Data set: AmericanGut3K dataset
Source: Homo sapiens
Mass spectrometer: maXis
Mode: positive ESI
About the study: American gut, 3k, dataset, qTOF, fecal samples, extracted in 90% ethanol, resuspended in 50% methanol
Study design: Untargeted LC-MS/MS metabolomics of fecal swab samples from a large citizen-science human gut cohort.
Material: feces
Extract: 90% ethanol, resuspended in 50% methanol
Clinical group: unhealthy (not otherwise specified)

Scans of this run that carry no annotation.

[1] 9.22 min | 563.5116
m/z|int
310.311|1000
282.281|960
299.309|241
283.279|221
561.332|209
311.309|188
327.335|160
281.293|138
561.497|104
309.324|97
560.380|66
245.236|58
89.059|56
561.417|55

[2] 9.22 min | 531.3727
m/z|int
430.381|1000
165.092|384
164.086|224
431.381|137
175.137|79
227.200|71
529.335|55
269.306|53
219.136|52
430.704|52
189.074|51
333.105|51
167.097|48
136.086|46

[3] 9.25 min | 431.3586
m/z|int
98.984|1000
165.092|325
429.371|249
167.069|217
177.090|94
413.346|85
175.076|82
429.282|76
80.972|73
151.075|70
191.110|56
193.088|55
207.105|51
95.089|50

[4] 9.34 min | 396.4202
m/z|int
396.422|1000
195.121|108
271.127|94
379.305|77
200.203|75
394.387|73
314.098|55
86.079|47
251.112|47
133.087|45
142.126|45
231.092|43
377.371|41
311.272|33

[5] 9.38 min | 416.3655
m/z|int
151.076|1000
416.366|940
191.105|275
119.088|151
150.072|123
152.082|74
97.098|67
175.112|58
175.144|54
145.083|53
292.898|53
199.152|51
268.113|49
177.091|44

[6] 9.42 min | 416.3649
m/z|int
416.365|1000
151.075|720
191.107|170
152.080|113
150.068|89
177.092|42
135.081|29
205.119|27
164.081|25
192.108|25
123.081|20
122.073|15

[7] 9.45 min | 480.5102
m/z|int
480.515|1000
98.984|134
87.043|47
256.262|30
228.226|28
333.188|20
117.091|19
121.103|19
203.126|19
311.290|19
241.196|18
341.257|17
252.277|17
200.200|16

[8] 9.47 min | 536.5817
m/z|int
282.280|1000
281.292|236
284.295|236
299.311|164
518.491|164
283.277|143
519.493|140
87.046|117
198.909|117
169.120|104
311.299|101
283.037|94
225.055|83
533.313|83

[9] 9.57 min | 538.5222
m/z|int
536.573|1000
282.282|570
520.506|289
283.284|243
281.300|238
87.042|200
502.500|154
521.512|151
284.286|138
285.303|138
536.506|127
535.358|114
457.346|100
299.309|92

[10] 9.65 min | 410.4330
m/z|int
410.434|1000
406.416|304
255.212|268
311.321|239
310.302|225
407.109|217
186.180|203
150.065|196
242.284|181
97.066|167
195.126|167
109.102|152
83.086|145
135.116|130

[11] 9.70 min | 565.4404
m/z|int
565.442|1000
282.280|509
546.523|432
310.312|333
562.333|212
284.291|163
563.383|150
327.334|126
251.238|116
283.281|110
308.262|80
545.532|65
232.019|62
81.069|59

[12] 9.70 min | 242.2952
m/z|int
85.100|1000
114.096|360
86.104|291
141.164|268
80.051|256

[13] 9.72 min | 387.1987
m/z|int
387.200|1000
385.261|309
385.302|110
109.068|107
91.051|96
341.212|96
168.070|79
207.214|79
98.986|72
284.153|55
371.212|55

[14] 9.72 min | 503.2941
m/z|int
501.384|1000
501.335|796
379.355|630
489.524|519
500.404|519
387.196|481
457.283|463
168.869|407
300.059|407
145.104|296
399.233|296

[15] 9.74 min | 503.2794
m/z|int
503.278|1000
501.369|125
203.148|92
285.156|90
145.053|69
345.324|65
482.221|62
444.231|58
425.813|55
399.237|51
342.194|48
460.990|46
161.064|44
457.267|44

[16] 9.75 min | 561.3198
m/z|int
559.383|1000
310.308|184
282.280|175
87.044|125
124.083|110
457.272|110
292.240|104
515.331|95
264.266|91
415.236|85
494.875|76
522.518|74
559.517|68
95.082|63

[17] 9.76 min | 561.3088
m/z|int
559.382|1000
559.516|193
282.271|188
546.522|165
515.326|156
310.304|143
559.552|104
117.092|94
226.123|91
388.210|89
195.124|86
124.084|84
171.023|81
192.189|77

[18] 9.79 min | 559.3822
m/z|int
559.376|1000
557.373|195
515.325|128
124.088|115
145.083|108
556.308|87
289.206|83
143.087|80
87.047|76
245.222|73
538.432|73
555.572|73
125.136|64
131.950|60

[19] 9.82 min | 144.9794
m/z|int
121.966|1000
144.982|194
131.961|152
124.041|47

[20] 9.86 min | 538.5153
m/z|int
520.512|1000
264.272|824
282.280|679
521.517|487
252.267|393
265.273|350
283.285|177
119.084|83
502.497|80
522.510|80
135.118|78
270.282|78
490.525|78
264.994|75

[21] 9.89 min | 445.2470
m/z|int
443.339|1000
400.247|949
399.236|697
443.298|586
323.655|546
161.136|293
283.204|252
139.080|222
189.047|212
240.197|202
231.136|192
274.286|192
427.320|192
441.156|182

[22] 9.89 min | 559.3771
m/z|int
559.382|1000
515.321|229
264.270|220
499.366|142
249.132|105
356.133|96
357.188|96
125.090|90
87.043|87
443.206|87
556.332|87
557.396|84
328.136|81
252.263|75

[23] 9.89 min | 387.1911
m/z|int
385.256|1000
100.076|267
341.185|162
266.158|152

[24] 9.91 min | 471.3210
m/z|int
469.336|1000
469.433|794
469.288|765
424.396|735
303.831|677
428.274|677
424.343|647
410.393|588
335.151|559
425.319|529
119.085|500
450.460|470

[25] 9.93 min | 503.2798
m/z|int
503.278|1000
501.337|490
457.270|194
457.239|77
500.400|68
122.106|60
236.238|57
458.280|57
485.318|54
444.298|51
356.197|48

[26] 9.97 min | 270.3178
m/z|int
270.316|1000
85.103|83
135.001|78
95.085|64
231.120|56
268.240|54
99.116|44
209.127|42

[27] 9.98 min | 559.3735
m/z|int
264.269|1000
515.323|857
557.370|750
252.272|690
196.046|654
557.405|476
282.282|452
262.142|428
300.262|333
115.039|309
457.282|297
493.988|297
177.118|286
87.043|262

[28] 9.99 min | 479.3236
m/z|int
479.325|1000
98.985|286
270.320|146
435.368|143
116.990|109
247.008|103
124.938|88
436.363|88
211.090|73
267.171|73
405.790|73
477.289|73
410.463|64
185.084|61

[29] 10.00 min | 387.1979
m/z|int
387.199|1000
385.257|201
338.307|78
137.096|63
371.198|63
307.180|50
372.387|50
90.977|46
283.151|46
342.028|44

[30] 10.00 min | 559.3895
m/z|int
559.382|1000
515.318|183
87.045|167
457.280|137
556.417|101
557.393|90
129.088|87
127.073|76
516.328|76
401.259|74
457.357|74
114.138|68
88.049|66
404.063|66
